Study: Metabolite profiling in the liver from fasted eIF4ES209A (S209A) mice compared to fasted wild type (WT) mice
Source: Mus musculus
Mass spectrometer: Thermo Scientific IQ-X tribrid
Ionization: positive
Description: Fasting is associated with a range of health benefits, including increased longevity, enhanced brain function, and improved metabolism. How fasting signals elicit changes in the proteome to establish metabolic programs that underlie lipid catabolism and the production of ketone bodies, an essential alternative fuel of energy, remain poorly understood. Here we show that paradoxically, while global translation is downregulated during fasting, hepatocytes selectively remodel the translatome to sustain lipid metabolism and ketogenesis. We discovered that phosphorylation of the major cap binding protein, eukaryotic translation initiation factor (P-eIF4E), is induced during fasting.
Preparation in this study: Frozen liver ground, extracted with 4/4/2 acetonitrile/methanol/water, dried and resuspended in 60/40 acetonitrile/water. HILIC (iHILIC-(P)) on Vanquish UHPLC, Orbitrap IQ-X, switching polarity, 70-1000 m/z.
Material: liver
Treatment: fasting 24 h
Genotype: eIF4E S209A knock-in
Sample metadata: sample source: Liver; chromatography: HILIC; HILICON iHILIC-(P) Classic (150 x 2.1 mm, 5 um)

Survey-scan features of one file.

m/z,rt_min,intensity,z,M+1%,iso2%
178.086,4.70,1.5e5,-,-,-
121.966,4.70,1.1e5,-,-,-
186.113,4.70,9.4e4,-,-,-
451.179,4.70,2.9e4,-,-,-
351.096,4.70,2.6e4,-,-,-
146.980,4.73,3.8e5,1,4,-
250.051,4.73,3.4e5,-,-,-
423.184,4.73,1.5e5,1,18,21
310.140,4.73,1.5e5,1,16,-
233.915,4.73,1.3e5,-,-,-
162.076,4.73,1.2e5,-,-,-
235.913,4.73,1.2e5,-,-,-
253.130,4.73,6.9e4,-,-,-
254.100,4.73,5.9e4,-,-,-
400.131,4.73,5.5e4,-,-,-
228.196,4.73,4.1e4,-,-,-
186.222,4.73,3.7e4,-,-,-
237.911,4.73,3.5e4,-,-,-
406.165,4.73,3.1e4,-,-,-
246.134,4.73,3.0e4,-,-,-
145.099,4.73,3.0e4,-,-,-
104.074,4.73,2.6e4,-,-,-
656.253,4.73,2.5e4,-,-,-
115.123,4.73,2.5e4,-,-,-
255.095,4.75,3.2e5,-,-,-
214.108,4.75,1.5e5,-,-,-
271.069,4.75,1.0e5,-,-,-
224.151,4.75,9.8e4,-,-,-
105.074,4.75,9.5e4,-,-,-
219.170,4.75,9.2e4,-,-,-
189.123,4.75,8.6e4,-,-,-
210.088,4.75,6.9e4,-,-,-
133.061,4.75,4.7e4,-,-,-
216.087,4.75,4.1e4,-,-,-
786.435,4.75,3.7e4,2,78,-
100.039,4.75,3.7e4,-,-,-
288.254,4.75,3.6e4,-,-,-
223.108,4.75,3.6e4,-,-,-
294.101,4.75,3.1e4,-,-,-
76.039,4.75,3.0e4,-,-,-
